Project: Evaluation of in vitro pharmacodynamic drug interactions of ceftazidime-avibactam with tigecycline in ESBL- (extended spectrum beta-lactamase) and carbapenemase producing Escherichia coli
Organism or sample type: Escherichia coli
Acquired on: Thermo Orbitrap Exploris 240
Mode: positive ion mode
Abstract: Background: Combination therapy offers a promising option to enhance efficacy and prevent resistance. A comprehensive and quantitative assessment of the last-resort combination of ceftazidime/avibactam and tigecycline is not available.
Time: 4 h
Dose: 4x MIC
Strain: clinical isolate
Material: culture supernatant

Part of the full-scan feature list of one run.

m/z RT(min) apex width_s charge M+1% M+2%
247.178 12.02 3.4e6 7 1 8 -
84.080 12.02 8.9e5 5 1 9 -
61.546 12.02 7.3e5 8 - - -
228.171 12.02 6.9e5 10 - - -
511.335 12.02 6.0e5 6 - - -
86.096 12.04 4.3e6 12 - - -
362.156 12.05 5.3e6 6 1 17 -
246.174 12.05 2.0e6 5 - - -
491.198 12.05 6.3e5 9 - - -
532.236 12.05 5.8e5 8 1 17 -
643.340 12.07 1.9e6 9 1 29 -
423.224 12.08 1.3e6 6 1 22 -
479.224 12.08 1.1e6 13 1 21 -
118.086 12.10 4.1e6 7 - - -
259.092 12.11 2.3e6 7 1 11 -
341.218 12.11 2.1e6 16 1 17 -
187.071 12.11 9.5e5 5 - - -
574.319 12.11 6.2e5 7 1 30 -
446.261 12.13 1.3e6 18 1 20 -
303.202 12.14 6.1e6 7 1 13 -
226.082 12.14 4.5e6 7 1 9 -
104.071 12.14 2.1e6 9 - - -
182.092 12.14 8.6e5 7 - - -
136.589 12.14 8.0e5 6 - - -
74.060 12.14 5.7e5 76 - - -
90.055 12.16 2.9e6 7 - - -
314.182 12.16 5.3e5 12 - - -
86.096 12.17 4.3e6 12 - - -
586.319 12.17 6.6e5 8 1 30 -
317.218 12.19 4.5e6 8 1 15 -
558.251 12.19 8.7e5 6 1 24 -
528.288 12.19 6.3e5 7 - - -
70.065 12.21 3.8e6 6 - - -
328.185 12.21 9.8e5 7 2 28 -
449.188 12.21 8.0e5 7 1 21 -
333.192 12.21 6.3e5 6 - - -
193.082 12.22 8.3e5 6 - - -
436.208 12.24 2.0e6 11 2 39 -
373.172 12.24 1.2e6 6 1 17 -
296.169 12.24 8.3e5 7 - - -
274.203 12.24 6.2e5 10 - - -
547.367 12.27 4.3e6 6 1 27 5
72.079 12.28 1.4e6 7 - - -
68.547 12.28 8.5e5 8 - - -
175.119 12.28 7.0e5 7 - - -
400.230 12.30 4.0e6 8 1 19 -
257.075 12.30 7.9e5 6 - - -
234.108 12.30 6.1e5 6 - - -
170.092 12.30 5.7e5 8 - - -
90.055 12.31 2.8e6 15 - - -
217.082 12.31 1.9e6 6 - - -
274.175 12.31 1.5e6 9 1 25 -
696.343 12.31 7.2e5 13 - - -
322.187 12.34 6.3e6 6 1 18 -
407.229 12.36 5.1e6 6 1 21 -
695.341 12.36 2.3e6 13 2 80 -
442.241 12.36 7.9e5 6 1 20 -
417.245 12.36 5.4e5 7 - - -
365.185 12.37 1.3e6 6 1 21 -
421.186 12.37 1.1e6 6 1 18 -
561.780 12.37 8.5e5 11 - - -
310.187 12.37 6.4e5 8 1 20 -
110.071 12.37 6.2e5 5 - - -
266.168 12.37 5.4e5 4 - - -
359.171 12.37 5.3e5 6 2 38 -
460.313 12.39 5.0e6 8 1 23 4
348.232 12.39 1.1e6 8 - - -
343.209 12.39 7.2e5 6 - - -
345.224 12.39 6.1e5 8 1 18 -
266.170 12.39 5.4e5 10 - - -
104.070 12.41 1.9e6 10 - - -
136.589 12.41 9.4e5 6 - - -
388.230 12.41 7.2e5 7 - - -
267.158 12.42 1.2e6 10 - - -
767.404 12.42 1.1e6 9 1 31 -
226.155 12.42 8.6e5 9 1 11 -
429.245 12.42 8.4e5 12 1 26 -
118.086 12.44 4.2e6 20 - - -
72.081 12.44 3.2e6 27 - - -
227.114 12.44 1.9e6 8 1 12 -
542.256 12.44 1.4e6 5 1 27 -
161.128 12.44 1.1e6 6 - - -
299.085 12.44 7.6e5 6 - - -
525.770 12.44 6.4e5 12 2 61 -
389.214 12.44 6.0e5 6 - - -
362.156 12.45 3.0e6 6 1 17 -
241.082 12.45 8.4e5 6 - - -
272.160 12.45 7.0e5 7 - - -
553.198 12.45 6.9e5 5 - - -
556.320 12.45 6.2e5 8 - - -
278.664 12.47 1.8e6 7 2 27 -
136.589 12.50 6.6e6 6 - - -
175.119 12.50 1.8e6 6 1 7 -
273.169 12.50 1.8e6 6 - - -
497.259 12.50 8.6e5 14 2 65 -
137.091 12.50 8.4e5 7 - - -
70.064 12.50 6.4e5 10 - - -
511.335 12.50 6.2e5 6 - - -
432.172 12.50 5.8e5 6 - - -
378.151 12.51 2.0e6 6 1 18 -
420.222 12.51 7.3e5 13 2 39 -
218.150 12.51 5.6e5 7 - - -
72.081 12.53 3.1e6 17 - - -
129.102 12.53 8.5e5 4 - - -
191.066 12.54 1.8e6 6 - - -
490.250 12.54 5.4e5 9 - - -
228.171 12.56 4.7e6 8 1 11 -
247.179 12.56 3.4e6 8 1 7 -
491.355 12.56 2.7e6 6 1 21 -
72.079 12.56 1.5e6 8 - - -
268.163 12.56 1.2e6 6 - - -
147.113 12.56 1.1e6 10 - - -
382.172 12.56 8.0e5 7 - - -
61.546 12.56 6.5e5 8 - - -
634.413 12.56 5.8e5 6 1 31 -
217.082 12.57 2.2e6 6 1 8 -
129.102 12.57 9.6e5 4 - - -
188.176 12.59 2.3e6 7 - - -
303.202 12.59 1.4e6 8 1 16 -
246.174 12.59 1.3e6 6 - - -
403.230 12.59 1.0e6 7 1 20 -
494.308 12.59 5.8e5 17 1 32 -
425.262 12.61 4.1e6 12 1 19 2
104.070 12.61 1.8e6 67 - - -
317.218 12.61 7.4e5 11 - - -
338.193 12.61 5.8e5 6 - - -
86.096 12.62 4.1e6 18 - - -
517.773 12.62 1.6e6 9 2 56 -
562.278 12.62 1.3e6 12 2 55 -
400.230 12.62 7.8e5 8 1 16 -
348.140 12.62 6.4e5 11 1 17 -
306.082 12.65 5.9e6 6 1 12 -
192.087 12.65 2.3e6 7 1 9 -
532.267 12.65 8.7e5 9 2 56 -
299.100 12.65 8.4e5 9 1 13 -
373.172 12.65 7.8e5 6 1 20 -
415.212 12.65 6.3e5 7 2 41 -
213.633 12.65 5.9e5 7 - - -
130.050 12.65 5.5e5 58 - - -
157.108 12.67 1.2e6 6 2 13 -
386.240 12.67 7.7e5 10 1 20 -
414.235 12.67 5.5e5 10 - - -
188.176 12.68 3.6e6 5 1 9 -
148.060 12.68 1.1e6 20 - - -
245.113 12.68 6.6e5 8 - - -
395.204 12.70 1.5e6 8 1 17 -
334.180 12.70 1.5e6 9 2 32 -
483.243 12.70 8.4e5 16 1 15 59
727.888 12.70 8.4e5 17 2 69 -
329.193 12.71 1.2e6 7 1 17 -
247.140 12.71 6.6e5 6 - - -
411.224 12.73 6.0e6 8 1 21 2
386.132 12.73 8.9e5 9 1 13 -
519.260 12.73 7.7e5 15 2 50 -
70.064 12.76 1.8e6 8 - - -
226.155 12.77 5.1e6 7 1 14 -
245.163 12.77 2.8e6 6 1 9 7
506.245 12.77 1.1e6 6 1 24 -
227.139 12.77 5.7e5 17 1 19 -
61.042 12.77 5.7e5 6 - - -
487.324 12.77 5.5e5 6 - - -
333.213 12.79 6.0e6 8 1 15 -
86.096 12.79 4.0e6 9 - - -
407.196 12.79 2.4e6 8 1 19 -
625.809 12.79 5.3e5 12 2 63 -
235.093 12.81 2.3e6 6 1 8 -
122.586 12.81 1.1e6 8 - - -
385.196 12.81 7.8e5 8 - - -
271.104 12.81 6.1e5 6 - - -
421.186 12.82 2.2e6 6 1 16 4
267.109 12.82 1.4e6 8 1 10 -
532.283 12.82 9.3e5 6 1 13 -
262.140 12.82 7.3e5 6 1 24 -
367.198 12.84 1.6e6 6 1 22 -
393.180 12.85 6.7e5 6 1 18 -
590.788 12.85 6.3e5 12 2 54 -
90.055 12.88 2.6e6 18 - - -
245.077 12.88 1.0e6 5 1 13 -
212.067 12.88 6.1e5 6 - - -
72.081 12.90 2.6e6 18 1 6 -
416.748 12.90 6.8e5 7 2 45 -
255.047 12.90 6.2e5 5 - - -
258.145 12.90 5.9e5 7 - - -
156.077 12.91 2.2e6 7 - - -
386.215 12.91 2.0e6 6 1 16 -
374.215 12.91 1.2e6 5 1 11 -
143.105 12.91 5.4e5 5 - - -
310.187 12.93 3.8e6 5 1 14 -
227.114 12.93 1.5e6 6 1 10 -
285.203 12.93 1.5e6 5 1 11 -
278.153 12.93 8.4e5 5 - - -
221.077 12.93 7.4e5 6 - - -
284.172 12.93 6.1e5 9 1 15 -
175.113 12.96 3.4e6 4 - - -
175.087 12.96 1.3e6 4 - - -
175.127 12.96 9.4e5 9 - - -
399.238 12.97 2.5e6 9 1 16 6
180.135 12.97 9.1e5 8 - - -
523.342 12.99 5.9e6 5 1 15 -
157.108 12.99 2.3e6 7 1 12 -
130.097 12.99 2.1e6 8 - - -
697.453 12.99 1.8e6 5 - - -
364.135 12.99 6.6e5 7 - - -
371.212 12.99 5.9e5 7 - - -
355.250 13.01 1.2e6 6 - - -
197.101 13.01 1.2e6 9 - - -
512.294 13.01 6.5e5 6 1 30 -
112.087 13.01 6.1e5 9 - - -
171.149 13.02 7.2e5 6 - - -
175.132 13.02 6.4e5 8 - - -
70.065 13.04 4.1e6 14 - - -
115.086 13.04 7.3e5 12 1 13 -
375.224 13.07 1.5e6 6 1 21 -
416.225 13.07 8.4e5 9 1 19 -
633.338 13.07 5.4e5 7 2 67 -
421.186 13.07 5.4e5 6 - - -
285.084 13.08 1.6e6 7 1 11 -
72.081 13.10 3.1e6 7 - - -
114.102 13.10 1.0e6 4 - - -
86.085 13.10 5.6e5 3 - - -
401.214 13.13 8.7e5 6 - - -
429.245 13.13 6.1e5 8 - - -
204.134 13.13 6.0e5 7 - - -
311.173 13.14 5.7e5 7 - - -
156.077 13.16 1.4e6 89 - - -
69.070 13.17 1.3e6 19 - - -
87.093 13.19 1.6e6 14 - - -
372.224 13.19 5.9e5 10 - - -
86.095 13.21 4.0e6 15 - - -
303.112 13.21 1.3e6 7 1 11 -
244.165 13.22 4.5e6 24 1 13 -
86.085 13.22 1.8e6 11 - - -
86.107 13.22 1.6e6 5 - - -
104.120 13.22 1.3e6 16 - - -
84.081 13.22 8.0e5 10 - - -
157.108 13.22 7.0e5 9 - - -
272.171 13.24 1.4e6 24 - - -
512.282 13.24 1.2e6 8 1 31 -
213.098 13.24 1.1e6 8 - - -
86.086 13.25 1.4e6 6 - - -
286.151 13.25 6.4e5 6 - - -
249.072 13.25 5.4e5 6 - - -
84.081 13.27 5.1e6 4 - - -
346.208 13.27 2.9e6 7 1 18 -
161.128 13.27 1.1e6 5 - - -
317.193 13.28 7.5e5 7 - - -
225.127 13.31 5.0e6 8 1 10 -
542.292 13.31 1.5e6 9 1 26 -
103.125 13.31 8.6e5 12 - - -
655.340 13.31 5.9e5 10 1 42 -
439.218 13.33 3.7e6 7 1 26 -
136.106 13.33 2.9e6 7 - - -
148.110 13.33 1.6e6 8 - - -
371.232 13.33 1.3e6 7 1 22 -
396.236 13.33 6.8e5 10 2 57 -
467.224 13.33 6.7e5 7 - - -
373.208 13.33 6.4e5 7 - - -
386.239 13.33 5.5e5 7 - - -
129.102 13.35 4.4e6 7 1 4 -
358.208 13.35 1.7e6 12 - - -
459.267 13.35 7.0e5 9 1 27 -
277.139 13.36 2.5e6 7 1 13 -
333.213 13.39 5.4e6 8 1 19 -
375.224 13.39 4.7e6 7 1 18 -
490.250 13.39 3.3e6 7 1 25 -
695.328 13.39 1.1e6 13 2 66 -
507.277 13.41 2.8e6 9 2 47 -
557.303 13.41 2.4e6 9 1 27 -
104.126 13.42 3.5e6 4 - - -
118.086 13.42 3.3e6 21 - - -
218.150 13.42 3.0e6 6 1 10 -
331.208 13.42 1.5e6 7 1 17 -
86.085 13.42 7.2e5 7 - - -
262.140 13.42 6.1e5 9 - - -
569.777 13.42 5.9e5 17 2 61 -
70.065 13.44 3.0e6 14 - - -
494.308 13.44 9.6e5 15 1 23 -
376.219 13.44 8.8e5 6 - - -
388.219 13.44 7.5e5 13 - - -
662.312 13.47 5.9e5 19 - - -
249.045 13.48 2.2e6 6 - - -
245.038 13.48 1.2e6 6 - - -
258.145 13.48 8.8e5 6 1 10 -
72.081 13.50 2.4e6 18 - - -
241.031 13.50 1.0e6 7 - - -
304.161 13.52 1.6e6 6 1 13 -
304.174 13.53 7.0e5 7 - - -
131.118 13.53 6.5e5 387 - - -
285.203 13.55 3.5e6 6 1 13 -
143.105 13.56 9.1e5 6 - - -
213.098 13.58 5.7e6 6 1 8 1
276.166 13.59 2.6e6 6 1 12 -
104.070 13.59 1.5e6 9 - - -
501.376 13.59 1.3e6 11 1 27 5
690.312 13.59 1.2e6 11 2 65 -
526.243 13.59 7.2e5 8 2 45 -
427.709 13.61 1.0e6 13 2 50 -
289.187 13.61 8.2e5 9 1 17 -
251.191 13.61 7.6e5 10 2 29 -
70.065 13.62 3.2e6 12 - - -
290.146 13.62 7.8e5 6 - - -
118.086 13.64 3.7e6 17 - - -
397.256 13.64 2.9e6 9 1 21 -
409.753 13.65 7.2e5 9 2 47 -
243.109 13.65 5.9e5 7 - - -
354.177 13.67 9.9e5 6 1 16 -
360.199 13.67 8.9e5 7 - - -
247.153 13.67 7.2e5 7 - - -
281.134 13.67 5.6e5 6 - - -
276.155 13.68 2.3e6 6 1 13 -
70.065 13.73 6.0e6 11 1 5 -
129.102 13.73 2.4e6 5 - - -
490.250 13.73 2.3e6 6 1 26 -
120.065 13.73 1.3e6 91 - - -
421.212 13.75 6.5e5 13 2 43 -
766.869 13.75 5.7e5 12 2 87 -
301.223 13.76 3.5e6 15 1 16 -
262.140 13.76 3.0e6 6 1 12 -
129.102 13.78 5.0e6 6 - - -
150.058 13.78 2.7e6 6 - - -
258.194 13.78 1.0e6 6 1 9 -
240.171 13.78 9.1e5 8 1 17 -
481.316 13.78 7.7e5 6 1 18 -
129.604 13.78 5.6e5 8 - - -
588.407 13.79 4.1e6 7 1 29 5
104.071 13.79 1.6e6 15 - - -
84.081 13.79 9.6e5 6 - - -
294.707 13.81 2.9e6 9 2 30 -
90.055 13.81 2.4e6 8 - - -
72.081 13.81 2.4e6 6 - - -
439.195 13.81 6.4e5 8 2 54 -
276.174 13.82 1.2e6 5 - - -
450.712 13.82 6.6e5 7 2 48 -
526.298 13.82 6.1e5 10 1 34 -
577.775 13.84 8.6e5 12 2 53 -
266.166 13.84 7.1e5 6 2 28 -
243.109 13.85 1.3e6 7 1 8 -
213.135 13.87 1.4e6 9 2 26 -
277.164 13.87 1.1e6 8 1 9 -
256.645 13.87 9.6e5 7 - - -
374.215 13.87 6.7e5 8 - - -
425.214 13.88 8.4e5 6 1 20 -
390.209 13.88 6.4e5 6 - - -
534.250 13.88 5.3e5 12 2 49 -
425.262 13.90 4.4e6 10 1 22 3
72.081 13.90 2.3e6 8 - - -
512.282 13.90 8.9e5 14 - - -
467.706 13.90 7.8e5 7 2 54 -
276.156 13.90 5.3e5 7 - - -
200.139 13.91 1.9e6 7 1 8 -
219.147 13.91 1.0e6 13 1 8 -
240.132 13.91 7.0e5 13 - - -
436.199 13.93 5.9e5 8 2 41 -
690.312 13.95 2.7e6 13 2 72 -
360.199 13.95 1.4e6 6 1 17 -
166.086 13.96 4.8e6 127 - - -
118.086 13.96 3.7e6 9 - - -
104.071 13.96 1.6e6 6 - - -
479.223 13.98 7.4e5 7 2 36 -
201.123 14.02 2.5e6 9 1 11 -
90.055 14.02 2.4e6 17 - - -
72.081 14.02 2.3e6 5 - - -
84.081 14.04 1.2e6 16 - - -
294.148 14.05 4.3e6 10 1 13 6
577.282 14.05 6.9e5 7 1 28 -
70.065 14.07 3.1e6 13 - - -
72.081 14.10 2.4e6 18 - - -
88.039 14.10 2.0e6 4 - - -
334.161 14.10 7.8e5 6 1 19 -
486.249 14.10 5.7e5 15 1 13 -
103.123 14.11 5.6e6 5 - - -
230.150 14.11 1.0e6 7 1 16 -
249.158 14.11 7.8e5 7 - - -
489.241 14.11 6.1e5 7 - - -
74.060 14.13 5.6e5 202 - - -
186.016 14.15 5.8e6 10 1 3 1
88.039 14.15 2.2e6 7 - - -
405.209 14.15 9.6e5 6 1 16 -
393.199 14.15 6.6e5 7 2 32 -
405.198 14.15 6.4e5 6 - - -
503.319 14.16 9.5e5 7 1 24 -
256.645 14.16 8.6e5 7 2 18 -
192.087 14.16 7.8e5 20 - - -
252.163 14.16 6.4e5 7 2 29 -
371.025 14.16 6.1e5 7 - - -
559.788 14.16 5.4e5 11 2 51 -
361.183 14.19 4.4e6 7 1 13 3
275.171 14.21 1.3e6 7 1 10 -
303.177 14.21 1.0e6 9 1 16 -
425.214 14.22 3.8e6 6 1 20 3
332.193 14.22 5.9e5 9 1 14 -
90.055 14.24 2.1e6 8 - - -
532.272 14.24 7.8e5 7 1 26 -
222.656 14.25 7.1e5 9 - - -
428.735 14.25 5.3e5 12 2 49 -
103.123 14.27 4.8e6 12 - - -
718.865 14.27 2.1e6 14 2 72 -
573.299 14.28 2.2e6 7 1 26 -
494.308 14.28 1.0e6 15 1 29 -
128.070 14.28 8.5e5 9 - - -
